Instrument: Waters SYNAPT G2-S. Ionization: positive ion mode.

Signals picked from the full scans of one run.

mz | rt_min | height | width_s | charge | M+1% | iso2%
151.112 | 3.48 | 6.4e2 | 9 | - | - | -
353.083 | 3.48 | 6.3e2 | 9 | - | - | -
122.023 | 3.48 | 6.2e2 | 6 | - | - | -
152.035 | 3.48 | 5.5e2 | 8 | - | - | -
174.091 | 3.48 | 5.4e2 | 5 | - | - | -
183.112 | 3.48 | 5.3e2 | 6 | - | - | -
299.170 | 3.48 | 5.3e2 | 6 | - | - | -
263.069 | 3.48 | 4.9e2 | 12 | - | - | -
507.111 | 3.48 | 4.9e2 | 7 | - | - | -
189.074 | 3.48 | 4.9e2 | 19 | - | - | -
287.054 | 3.48 | 4.7e2 | 8 | - | - | -
101.060 | 3.48 | 4.5e2 | 20 | - | - | -
190.050 | 3.48 | 4.5e2 | 7 | - | - | -
264.123 | 3.48 | 4.5e2 | 6 | - | - | -
289.138 | 3.48 | 4.5e2 | 13 | - | - | -
235.168 | 3.48 | 4.4e2 | 12 | - | - | -
145.049 | 3.48 | 4.3e2 | 16 | - | - | -
187.109 | 3.48 | 4.1e2 | 8 | - | - | -
187.123 | 3.50 | 2.0e3 | 5 | - | - | -
138.022 | 3.50 | 1.9e3 | 6 | - | - | -
435.127 | 3.50 | 1.9e3 | 6 | 1 | 26 | -
241.070 | 3.50 | 1.4e3 | 7 | - | - | -
389.122 | 3.50 | 1.2e3 | 6 | - | - | -
243.113 | 3.50 | 1.1e3 | 4 | - | - | -
223.060 | 3.50 | 1.0e3 | 7 | - | - | -
195.065 | 3.50 | 9.0e2 | 6 | - | - | -
170.093 | 3.50 | 7.1e2 | 8 | - | - | -
131.086 | 3.50 | 6.4e2 | 13 | - | - | -
191.106 | 3.50 | 6.1e2 | 12 | - | - | -
113.071 | 3.50 | 5.9e2 | 5 | - | - | -
160.113 | 3.50 | 5.9e2 | 5 | - | - | -
206.081 | 3.50 | 5.3e2 | 5 | - | - | -
322.091 | 3.50 | 5.3e2 | 8 | - | - | -
227.091 | 3.50 | 5.2e2 | 15 | - | - | -
165.065 | 3.50 | 5.1e2 | 12 | - | - | -
159.029 | 3.50 | 4.4e2 | 12 | - | - | -
151.039 | 3.50 | 4.4e2 | 10 | - | - | -
297.075 | 3.50 | 4.2e2 | 5 | - | - | -
139.050 | 3.53 | 1.6e3 | 11 | - | - | -
144.405 | 3.53 | 7.9e2 | 14 | - | - | -
121.040 | 3.53 | 6.2e2 | 4 | - | - | -
144.414 | 3.53 | 4.6e2 | 15 | - | - | -
188.071 | 3.55 | 2.2e3 | 17 | - | - | -
137.071 | 3.55 | 1.1e3 | 5 | - | - | -
146.118 | 3.55 | 6.3e2 | 7 | - | - | -
144.400 | 3.55 | 5.8e2 | 19 | - | - | -
144.377 | 3.55 | 5.6e2 | 18 | - | - | -
144.363 | 3.56 | 6.0e2 | 11 | - | - | -
636.377 | 3.56 | 6.0e2 | 7 | - | - | -
114.091 | 3.56 | 5.9e2 | 7 | - | - | -
636.368 | 3.56 | 4.6e2 | 6 | - | - | -
144.346 | 3.58 | 6.4e2 | 7 | - | - | -
222.097 | 3.58 | 4.7e2 | 16 | - | - | -
144.431 | 3.58 | 4.5e2 | 12 | - | - | -
155.117 | 3.60 | 7.1e2 | 4 | - | - | -
144.351 | 3.60 | 4.7e2 | 18 | - | - | -
144.264 | 3.60 | 4.4e2 | 19 | - | - | -
144.322 | 3.60 | 4.1e2 | 9 | - | - | -
144.277 | 3.60 | 4.0e2 | 7 | - | - | -
196.083 | 3.61 | 8.5e2 | 34 | - | - | -
151.111 | 3.61 | 7.7e2 | 7 | - | - | -
343.162 | 3.61 | 5.8e2 | 7 | - | - | -
416.264 | 3.61 | 5.6e2 | 6 | - | - | -
144.327 | 3.61 | 5.1e2 | 4 | - | - | -
180.138 | 3.63 | 1.6e3 | 6 | 1 | 11 | -
102.055 | 3.63 | 1.5e3 | 24 | - | - | -
109.101 | 3.63 | 1.4e3 | 7 | - | - | -
123.117 | 3.63 | 8.5e2 | 5 | - | - | -
170.081 | 3.63 | 7.2e2 | 6 | - | - | -
144.417 | 3.63 | 6.8e2 | 7 | - | - | -
208.133 | 3.63 | 6.5e2 | 9 | - | - | -
144.357 | 3.63 | 5.7e2 | 7 | - | - | -
185.128 | 3.63 | 5.1e2 | 4 | - | - | -
261.180 | 3.65 | 1.8e3 | 14 | 1 | 20 | -
134.096 | 3.65 | 1.2e3 | 12 | 1 | 8 | -
197.128 | 3.65 | 8.5e2 | 6 | - | - | -
144.387 | 3.65 | 7.9e2 | 6 | - | - | -
149.107 | 3.65 | 6.5e2 | 5 | - | - | -
304.073 | 3.65 | 6.4e2 | 7 | 1 | 22 | -
309.178 | 3.65 | 6.1e2 | 3 | - | - | -
346.222 | 3.65 | 6.1e2 | 13 | - | - | -
239.139 | 3.67 | 1.4e3 | 14 | - | - | -
503.060 | 3.67 | 9.3e2 | 21 | - | - | -
144.395 | 3.67 | 8.4e2 | 17 | - | - | -
144.368 | 3.67 | 7.7e2 | 6 | - | - | -
753.089 | 3.67 | 6.8e2 | 11 | - | - | -
803.127 | 3.67 | 6.3e2 | 6 | 1 | 21 | 28
378.045 | 3.67 | 5.6e2 | 7 | - | - | -
144.426 | 3.67 | 5.1e2 | 20 | - | - | -
752.093 | 3.68 | 7.8e2 | 17 | - | - | -
165.102 | 3.73 | 2.3e3 | 5 | - | - | -
688.585 | 3.73 | 5.0e2 | 13 | - | - | -
137.071 | 3.73 | 4.8e2 | 6 | - | - | -
242.186 | 3.75 | 2.2e3 | 4 | - | - | -
751.091 | 3.75 | 2.2e3 | 13 | - | - | -
177.102 | 3.75 | 5.9e2 | 5 | - | - | -
108.011 | 3.77 | 2.3e3 | 35 | - | - | -
223.144 | 3.77 | 5.8e2 | 8 | - | - | -
279.093 | 3.77 | 4.2e2 | 36 | - | - | -
175.123 | 3.80 | 1.6e3 | 5 | - | - | -
